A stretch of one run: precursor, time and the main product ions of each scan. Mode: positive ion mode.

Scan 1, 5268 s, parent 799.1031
<mz>781.6956 739.6835 780.7744 740.7786 755.6362 184.0315 657.6157 765.2357 782.3942 725.5359 739.0333 763.5642 553.5751 711.6012 753.7467 737.8076 741.6484 595.4269 669.4777 429.1055 483.1316 647.7743</mz>
<rel>100 82 53 48 23 19 18 17 17 16 14 13 12 11 10 10 9 8 8 8 8 8</rel>

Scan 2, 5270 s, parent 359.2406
<mz>341.2282 342.2528 299.0164 271.1264 123.0599 211.1933 247.1838 317.2348 197.0914 255.2250 237.1878 191.1308 285.2193 314.2714 301.1175 303.2244 318.1698 137.0497 299.9604 302.2482 241.0876 331.2658</mz>
<rel>100 51 34 34 23 23 20 18 17 15 15 15 15 11 11 11 11 10 10 10 9 9</rel>

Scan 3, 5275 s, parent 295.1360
<mz>237.0168 277.1944 235.1019 206.9657 259.2113 149.0890 177.1304 249.1401 221.1866 123.0267 263.2900 179.1035 278.1667 211.0971 237.9528 165.0980 197.1905 253.0848 137.1105 157.1513 159.1212 241.1240</mz>
<rel>100 71 17 17 11 8 7 7 7 6 5 5 5 4 4 4 4 4 4 4 3 3</rel>

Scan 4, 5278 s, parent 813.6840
<mz>183.9992 795.6683 628.5580 753.6373 754.6348 796.6003 673.5214 755.6663 756.6980 619.1776 728.3783 627.4785 667.4785 777.6722 630.9124 736.7542</mz>
<rel>100 35 17 8 6 6 6 4 4 4 3 2 2 2 2 2</rel>

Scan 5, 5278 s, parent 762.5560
<mz>184.0730 100.1121 551.3272 607.3898 495.2653 185.0768 124.9998</mz>
<rel>100 70 11 7 7 3 3</rel>

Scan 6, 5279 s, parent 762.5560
<mz>663.4966 184.0297 744.6138 607.4454 702.6478 745.7876 577.5891 505.2237</mz>
<rel>100 32 11 10 5 5 3 2</rel>

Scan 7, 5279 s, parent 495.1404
<mz>259.0647 383.1406 439.2027 327.0779 217.0176 100.1121</mz>
<rel>100 41 33 22 3 2</rel>

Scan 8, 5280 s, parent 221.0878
<mz>221.0877 118.9836 161.0304 179.0410 104.9680 132.9993 116.9679 160.9264 102.9524 136.9943 90.9524</mz>
<rel>100 32 30 8 3 2 2 1 1 1 1</rel>

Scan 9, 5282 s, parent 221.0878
<mz>203.1579 161.1170 163.1406 164.9562 193.1046 121.1579 109.1389 179.0443 202.0385 147.1400 180.0073 177.1414 159.1371 133.1656 204.1689 178.0721 206.1166 166.1581</mz>
<rel>100 38 20 12 11 10 9 5 5 5 4 4 4 4 3 3 2 2</rel>

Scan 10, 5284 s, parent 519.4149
<mz>501.3835 519.4219 502.3495 459.1853 461.2883 445.3343 483.4442 431.4456 387.2557 255.2240 473.5230 327.0972 371.2625 503.2335 313.2613 253.1068 195.0010 475.4307 460.1871 283.2293 357.1787 123.0766</mz>
<rel>100 97 28 26 23 19 16 13 13 12 11 9 9 9 8 8 7 6 6 6 6 6</rel>

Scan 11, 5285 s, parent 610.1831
<mz>355.0695 285.0095 221.0840 299.0615 149.0447 281.0509 400.9843 239.0946 283.2627 415.0368 418.9951 344.9766 266.9991 100.1121 167.0553 225.0424 339.0380</mz>
<rel>100 30 27 19 17 15 12 12 11 9 6 5 5 4 3 3 2</rel>

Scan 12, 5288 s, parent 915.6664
<mz>469.3570 897.9120 855.8103 897.0079 830.6661 470.2754 853.7430 857.8469 856.7898 727.8944 785.5452</mz>
<rel>100 17 5 4 4 3 3 3 2 2 2</rel>

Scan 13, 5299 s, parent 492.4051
<mz>448.3315 475.3512 447.5424 433.2701 476.4085 449.2689 419.2918 457.3759 446.7145 435.3264</mz>
<rel>100 20 13 6 4 2 2 2 2 2</rel>

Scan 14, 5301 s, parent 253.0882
<mz>168.9840 108.9266 211.0308 132.9629 126.9371 116.9681 100.1122 195.0356 179.0677 150.9736 235.1679 195.1002 217.1586 123.0804 109.1014 193.0200 211.1522 149.1324 197.1168 235.2040 123.1169</mz>
<rel>100 53 21 18 13 7 6 6 5 5 4 4 3 3 3 3 2 2 2 2 2</rel>

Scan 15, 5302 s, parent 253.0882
<mz>210.9531 235.1376 195.0056 193.0334 217.2123 207.1851 197.0669 168.9342 179.0783 175.1192 150.9845 225.1596 165.1426 153.1582 139.0903 177.0927 236.1304 181.1223 109.0757 111.1192</mz>
<rel>100 52 20 15 11 9 6 6 5 4 4 4 4 3 3 3 2 2 2 2</rel>

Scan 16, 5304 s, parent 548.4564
<mz>530.4562 531.3871 488.3627 449.3732 475.4679 489.3739 490.2698 418.3312 448.3415 474.7062 461.3265 306.1975 305.1882 513.3869 540.0346 503.2761 512.2869 491.1425 312.2455 487.4525 493.3569 505.7613</mz>
<rel>100 73 33 32 25 24 20 19 16 15 15 14 14 12 12 11 11 11 10 10 8 8</rel>

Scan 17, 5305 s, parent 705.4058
<mz>259.0646 184.0732 469.3290 579.3575 181.0831 195.0995 185.0761 123.0424 255.1201 327.0779 453.2194 555.0410 688.9312 174.1235 281.0346 587.9648 314.0811 125.9833 518.9458 273.0648 110.8908</mz>
<rel>100 57 19 18 8 7 7 6 6 5 5 5 4 4 4 4 4 4 4 3 3</rel>

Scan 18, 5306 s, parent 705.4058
<mz>469.3331 258.9716 687.6534 645.4459 579.4292 183.9675 617.4664 573.3609 647.4154 686.9492 559.4288 575.3832 631.4402 669.4541 369.3363 603.4484 531.4871 517.4720 443.2155 688.5964 477.3645 591.5411</mz>
<rel>100 55 26 10 10 7 6 5 4 4 4 4 3 3 3 3 3 3 3 2 2 2</rel>

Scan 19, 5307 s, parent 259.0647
<mz>241.1445 216.9605 199.0903 242.1113 175.1225 156.9510 227.0872 201.2083 203.1930 184.9250 231.1751 171.1103 218.0191 214.0040 147.0531 214.9687 113.0983 109.1376 126.0126 200.2248 155.1320 115.0950</mz>
<rel>100 98 44 31 26 25 18 17 13 13 12 9 6 6 5 5 5 5 5 5 4 4</rel>

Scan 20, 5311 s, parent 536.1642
<mz>299.0617 281.0511 149.0448 417.8571 415.0366 344.9763 476.8704 359.0285 167.0553 221.0842 341.0176 358.8439 320.9194 223.0633 326.9654 302.9088 239.0943 225.0428 322.9153 147.0657 451.8607 304.9053</mz>
<rel>100 78 66 38 31 31 22 17 14 12 12 12 11 10 8 6 6 5 5 5 4 4</rel>

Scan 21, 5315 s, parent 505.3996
<mz>487.4804 445.2767 447.0027 488.3365 496.8770 417.2718 497.5292 460.3531 486.8035 431.2364 343.0766 378.3905 283.1441 333.1520 282.1831 281.0214 448.1044 469.5409 391.3833 249.1786 443.3007 285.1396</mz>
<rel>100 38 36 34 26 21 20 16 15 15 14 13 13 12 12 10 10 10 9 9 9 8</rel>

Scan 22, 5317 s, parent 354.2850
<mz>103.0606 175.0281 337.2098 336.3758</mz>
<rel>100 66 31 7</rel>

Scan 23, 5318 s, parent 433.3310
<mz>98.9842 149.0233 210.9502 208.9531</mz>
<rel>100 39 16 16</rel>

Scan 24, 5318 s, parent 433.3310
<mz>275.0558 289.0995 141.0800 320.8982 127.0419 322.8799 85.0939 293.1171 307.1371 415.2977 148.9853 99.1002 318.9271 416.2242 373.2024 210.9376 345.1339 375.2337 321.9112 208.9128 287.9077 414.3568</mz>
<rel>100 91 64 60 53 46 32 26 24 21 20 17 10 9 8 7 6 5 5 4 3 3</rel>

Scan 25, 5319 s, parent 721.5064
<mz>184.0731 185.0766 661.4144 464.3697 208.1065 239.8301 534.5913 535.2634 137.0593 417.3721 452.4146 175.9616 274.9299 210.8051</mz>
<rel>100 13 4 4 4 4 4 4 4 4 3 3 3 3</rel>

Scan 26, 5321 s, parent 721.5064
<mz>703.5173 661.4789 184.0818 704.6514 575.3854 633.5724 533.3709 647.5525 469.4022 477.2681 591.2958 531.4742 589.5958 489.3905 551.3521 685.6876 561.3340 623.5222 405.1987 607.3657 665.5304 185.0948</mz>
<rel>100 83 52 28 26 23 21 19 16 16 16 15 14 13 13 13 13 12 11 11 11 10</rel>

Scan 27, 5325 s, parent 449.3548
<mz>291.1613 290.1640 141.0608 431.3640 142.0788 289.1400 309.1752 389.3007 308.1937 99.0790 143.0848 100.0891 433.1938 432.2721 391.2219 307.3534 361.3834 407.4164 347.3214 413.3857 277.3043 430.3522</mz>
<rel>100 89 85 73 64 45 31 25 23 18 18 18 14 12 12 10 9 8 8 6 6 5</rel>

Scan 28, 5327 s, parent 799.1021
<mz>184.0732 429.0652 100.1124 146.9822 314.9237 195.0286 123.0417 272.2959 315.2253 651.3998 728.5322 391.3843 455.4278 109.9895 195.0068 416.6522 427.0607 465.8033 100.8814 211.0908 147.9245 550.0995</mz>
<rel>100 44 16 16 14 8 7 7 7 7 7 7 7 6 6 6 6 6 6 6 6 5</rel>

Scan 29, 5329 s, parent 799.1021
<mz>739.6072 781.7842 780.7653 755.3162 740.6705 710.6801 741.6606 711.7427 429.1360 184.0408 553.5522 738.5164 657.6473 669.5734 411.2353 737.7393 724.6550 753.6888 495.4413 541.4271 680.7837 736.6288</mz>
<rel>100 90 71 46 37 24 23 20 18 17 15 14 14 13 12 12 10 10 10 10 9 9</rel>

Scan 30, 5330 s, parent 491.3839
<mz>473.3545 431.2929 403.3095 474.3198 433.2565 482.9101 435.2878 455.5153 392.2775 329.1349 417.2512 123.0476 361.2303 450.1185 446.3672 409.2066 436.3058 445.3702 255.1253 193.0351 321.2067 377.3737</mz>
<rel>100 36 21 20 16 14 12 10 9 9 8 7 6 6 6 6 5 5 5 5 5 4</rel>

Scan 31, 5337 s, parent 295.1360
<mz>237.0696 277.1559 235.1386 207.0241 278.0065 123.0116 259.2267 177.1635 237.9181 253.2531 263.2458 137.0503 249.1815 149.1729 221.1809 179.1392 267.3215 236.1801 239.1865 183.1208 159.1138 217.2761</mz>
<rel>100 71 14 12 10 10 8 7 7 6 6 5 5 5 5 4 4 4 4 4 4 3</rel>

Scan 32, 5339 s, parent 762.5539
<mz>184.0732 100.1122 551.3276 607.3900 495.2659 185.0769 124.9998</mz>
<rel>100 75 11 8 5 4 2</rel>

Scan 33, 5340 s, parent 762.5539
<mz>663.4592 184.0082 744.7606 607.4476 664.1482 702.6445 745.6956 577.5172 743.9825 704.7229</mz>
<rel>100 27 12 10 5 4 4 4 3 2</rel>

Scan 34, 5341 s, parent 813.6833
<mz>183.9692 795.6786 628.6107 796.7316 754.6100 753.6909 755.7629 728.4696 673.6263 778.3076 726.4399 756.5815 627.5748 777.2161 557.4839 769.9792 770.7023 571.5062 771.6189 725.3701</mz>
<rel>100 52 17 9 8 6 6 5 5 3 3 3 3 3 3 2 2 2 2 2</rel>

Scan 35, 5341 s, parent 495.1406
<mz>259.0646 383.1403 439.2027 327.0780 217.0177 100.1123 156.9600</mz>
<rel>100 48 30 29 5 2 2</rel>

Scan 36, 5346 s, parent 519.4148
<mz>501.4452 459.2836 461.3531 502.3615 445.2058 431.3608 387.2217 483.4704 255.1526 313.1888 500.6024 195.0878 503.2429 327.2201 405.3135 460.3969 487.2677 457.3870 389.1859 474.4650 403.2647 462.4391</mz>
<rel>100 40 32 23 19 16 15 13 12 12 11 11 11 9 8 8 8 8 8 8 7 7</rel>

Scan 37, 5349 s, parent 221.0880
<mz>118.9837 221.0876 161.0305 179.0411 104.9680 116.9681 132.9993 102.9524 90.9524 136.9942 160.9266</mz>
<rel>100 89 54 21 12 8 6 4 3 2 2</rel>

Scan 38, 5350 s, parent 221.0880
<mz>203.1222 161.0546 163.0927 165.0923 179.1068 193.1794 175.1278 177.0892 123.0869 133.0563 162.0534 204.1508 180.0068 137.1347 149.0970 125.1336 110.9681 185.1355 159.1365 81.1175 109.0447 131.0009</mz>
<rel>100 33 19 17 15 13 11 10 9 9 9 9 7 6 5 4 4 4 3 3 2 2</rel>

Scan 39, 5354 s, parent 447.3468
<mz>289.0049 141.0148 307.1316 85.0940 99.0728 148.9234</mz>
<rel>100 64 31 16 14 5</rel>

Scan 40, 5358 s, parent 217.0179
<mz>157.0216 199.1475 175.9604 173.0938 155.0131 157.9602 175.0728 189.0742 161.1030 182.1803 185.0995 128.9516 159.0927 200.1898 181.1882 174.1754 145.0644 147.1158 139.0593 109.1109 179.1968 198.1170</mz>
<rel>100 85 56 55 40 28 23 21 13 9 8 6 6 6 5 5 4 4 3 3 3 3</rel>

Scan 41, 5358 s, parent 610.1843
<mz>355.0698 285.0096 221.0841 299.0618 149.0449 281.0510 239.0948 400.9842 283.2632 415.0364 344.9766 418.9947 266.9986 167.0552 100.1122 225.0428 255.2310</mz>
<rel>100 30 27 19 16 14 13 11 11 9 6 6 5 4 3 2 2</rel>

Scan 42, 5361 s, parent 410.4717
<mz>410.4723 216.9526 392.3735 393.2475 350.2513 352.1401 351.1061 369.1924 374.2431 375.2947 336.3521 323.1908 365.2866 367.3947 217.8573 279.1597 309.1245 297.0426 223.0855 339.3266 278.2718 310.2817</mz>
<rel>100 11 7 5 4 2 1 1 1 1 1 1 1 1 1 1 1 1 1 1 1 1</rel>

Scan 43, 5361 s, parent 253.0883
<mz>168.9840 108.9266 132.9629 211.0308 126.9371 116.9680 100.1121 150.9733 179.0676 195.0361 195.1004 109.1011 123.0805 149.1326 95.0857 211.1527 217.1587 123.1168 235.1452 177.1275 235.1648 121.1011</mz>
<rel>100 88 27 20 15 10 8 6 6 5 5 4 4 4 4 3 3 3 3 3 3 3</rel>

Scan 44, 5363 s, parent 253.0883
<mz>210.9815 235.1333 193.0329 195.0731 217.1775 169.0371 210.1528 207.1266 197.1024 225.1909 179.0950 137.1617 123.0969 196.0825 191.1834 110.9971 113.0751 175.0658 177.1873</mz>
<rel>100 54 15 15 10 7 6 6 5 5 4 4 3 3 3 3 3 2 2</rel>

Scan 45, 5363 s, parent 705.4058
<mz>259.0647 184.0730 469.3276 579.3596 453.2195 181.0831 123.0422 103.8918 269.1339 687.4457 313.1655 197.1160 632.9762 127.0255 368.3795 635.1462 141.8788 138.0723 169.9130 143.0189 476.7964 359.8746</mz>
<rel>100 51 21 14 11 8 7 4 4 3 3 3 3 3 3 3 3 3 3 3 3 3</rel>

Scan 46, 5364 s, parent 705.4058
<mz>469.3365 258.9871 687.5027 645.4043 579.4348 183.9778 631.4735 617.5139 647.4872 559.4609 575.4316 517.4389 543.3434 531.4561 688.5809 587.6575 463.3287 515.2419 675.4892 547.3906 501.3549 573.5878</mz>
<rel>100 62 27 17 10 9 8 6 5 5 5 4 4 3 3 3 3 3 2 2 2 2</rel>

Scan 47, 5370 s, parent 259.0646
<mz>217.0478 242.0982 241.1437 199.1016 201.2016 157.0027 216.1275 203.2087 200.0832 187.1834 124.1265 185.1368 214.9982 121.0898 175.0041 151.1819 135.0144 171.0787 189.0567 94.9459 236.0679 109.1507</mz>
<rel>100 96 76 58 24 22 13 13 13 11 10 9 8 8 8 6 6 5 5 5 5 5</rel>

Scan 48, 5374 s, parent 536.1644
<mz>299.0617 281.0510 149.0448 417.8568 415.0366 344.9760 476.8700 359.0277 167.0553 221.0839 341.0173 358.8439 223.0632 320.9195 326.9659 225.0428 147.0655 239.0945 302.9084 100.1122 322.9147 392.8497</mz>
<rel>100 80 62 37 33 29 18 14 13 12 10 10 10 8 8 7 6 6 6 4 4 4</rel>

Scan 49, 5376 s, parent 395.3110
<mz>377.2807 335.2519 359.2665 378.1456 307.1698 123.0379 137.0388 151.1275 293.3551 111.1514 337.2661 109.1488 165.1520 321.2625 251.0770 349.3137 281.2571 233.2158 351.2485 95.0515 125.1275 209.1046</mz>
<rel>100 27 16 13 9 9 8 8 8 8 8 8 7 7 7 7 7 6 6 6 5 5</rel>

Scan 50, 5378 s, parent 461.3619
<mz>149.0231 461.3574 255.1202 100.1123 387.1686 269.1353 137.0570 195.0976 329.1533 181.0826 197.0780 183.0626 116.9673 313.1581 98.8994 382.9246 189.9592 386.9205 404.1060 161.9447 93.8795</mz>
<rel>100 20 15 8 7 6 5 4 4 4 4 4 3 3 3 3 3 3 3 2 2</rel>

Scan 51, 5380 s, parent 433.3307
<mz>289.0716 275.1039 141.0419 127.0695 320.9091 322.9113 85.1032 293.1498 415.3057 307.1537 433.3245 148.9515 99.0670 318.9191 210.8664 416.3304 208.9037 345.2268 322.0284 323.8695 375.2623 373.2498</mz>
<rel>100 98 65 57 55 41 29 28 22 21 16 16 15 8 8 6 5 5 5 4 3 3</rel>

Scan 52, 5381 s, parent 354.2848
<mz>103.0361 175.0463 337.1928 336.3167</mz>
<rel>100 69 32 7</rel>

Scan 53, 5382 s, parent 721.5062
<mz>184.0731 185.0776 181.0839 100.1123 195.0303 195.0991 123.0417 555.0580 188.1563 96.9151 285.8453 224.9684 438.3230 513.1992 528.3547 248.1279 656.8091</mz>
<rel>100 11 6 6 6 4 4 4 4 4 4 3 3 3 3 3 3</rel>

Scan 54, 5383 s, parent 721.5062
<mz>661.4912 703.6191 704.7524 663.4867 633.4839 702.8989 575.3203 184.0453 591.4822 517.3737 589.4459 485.3164 597.5869 685.7168 689.5133 431.2646 647.5509 559.5624 621.6096 623.5947 503.4751 515.4050</mz>
<rel>100 96 36 33 27 26 26 25 25 21 19 18 18 17 16 15 15 14 13 12 11 11</rel>

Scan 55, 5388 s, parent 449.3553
<mz>290.1713 291.1446 141.0918 431.4091 142.0826 289.1262 389.3159 309.1693 308.2399 143.0527 361.2342 432.3876 100.1018 413.3675 307.2107 433.2704 347.3738 375.2580 391.3206 148.9614 403.4114 288.2845</mz>
<rel>100 97 95 75 67 43 39 37 25 21 17 15 15 11 10 9 9 9 8 8 7 6</rel>

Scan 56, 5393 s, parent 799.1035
<mz>781.6927 739.6538 780.7352 738.9120 740.6664 604.9169 755.5438 184.0460 429.1349 741.5684 756.5934 657.6321 725.3740 711.0881 763.6123 668.3966 553.4725 658.6454 538.7899 449.2169 681.7317 609.3981</mz>
<rel>100 79 50 39 36 34 22 20 19 18 16 15 14 13 12 11 10 10 10 9 9 9</rel>

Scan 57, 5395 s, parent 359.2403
<mz>341.2234 342.2382 271.1805 299.1703 123.0611 197.1163 255.1478 317.0844 313.1754 211.0790 300.0777 301.1863 285.1145 314.2688 205.1624 169.0192 302.2380 237.1188 296.2570 115.1322 281.1954 327.0414</mz>
<rel>100 65 32 29 24 23 22 21 21 16 14 13 12 12 9 8 8 8 7 7 7 6</rel>

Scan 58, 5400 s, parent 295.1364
<mz>277.1853 237.1004 235.1647 259.2516 207.1438 253.0874 123.0407 249.2751 137.1571 278.2084 221.1561 149.1750 177.1696 165.1679 239.2315 181.0726 211.2371 183.0937 99.0434 179.2210 157.1417 219.1821</mz>
<rel>100 98 23 16 13 10 10 9 9 8 7 6 6 5 5 4 4 4 4 4 4 4</rel>

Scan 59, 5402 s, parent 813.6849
<mz>183.9809 795.7183 628.6407 753.6737 794.9700 754.6874 796.6077 755.7025 756.5914 725.5702 673.5469 751.8497 769.5699 739.6849 728.4049 625.6168 683.5240 777.7028 184.8503 672.6726 770.8015 713.6727</mz>
<rel>100 39 16 8 7 6 6 5 5 4 4 3 3 3 3 3 3 2 2 2 2 2</rel>

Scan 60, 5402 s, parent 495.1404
<mz>259.0649 439.2032 383.1406 327.0784 217.0175</mz>
<rel>100 24 16 4 2</rel>

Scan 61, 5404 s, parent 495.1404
<mz>259.0052 439.1781 477.3603 476.4429 435.3162</mz>
<rel>100 22 6 3 3</rel>

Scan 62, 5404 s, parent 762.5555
<mz>184.0731 100.1122 495.2654 551.3274 124.9998 185.0769 439.2024</mz>
<rel>100 67 15 8 5 4 2</rel>

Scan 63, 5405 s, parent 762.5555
<mz>663.4773 183.9704 744.7162 607.4298 702.6495 745.7576 704.4060 577.6409 431.2477</mz>
<rel>100 26 13 8 5 4 2 2 2</rel>

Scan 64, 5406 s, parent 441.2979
<mz>423.3842 381.2453 424.3386 269.2101 315.2314 383.2157 283.3394 309.1894 311.1882 353.3066 367.2111 237.1627 251.1672 295.1551 221.1181 253.1655 235.0785 395.3529 422.2762 259.1306 195.1170 129.1329</mz>
<rel>100 54 44 33 31 31 28 28 24 22 20 18 17 16 14 14 13 13 12 12 11 11</rel>

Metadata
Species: Mus musculus
Acquired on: LTQ Orbitrap Velos Pro
Sample: method: lipidomics LC-MS/MS positive mode, LTQ Orbitrap Velos Pro; time: 4 days; material: lung
Title: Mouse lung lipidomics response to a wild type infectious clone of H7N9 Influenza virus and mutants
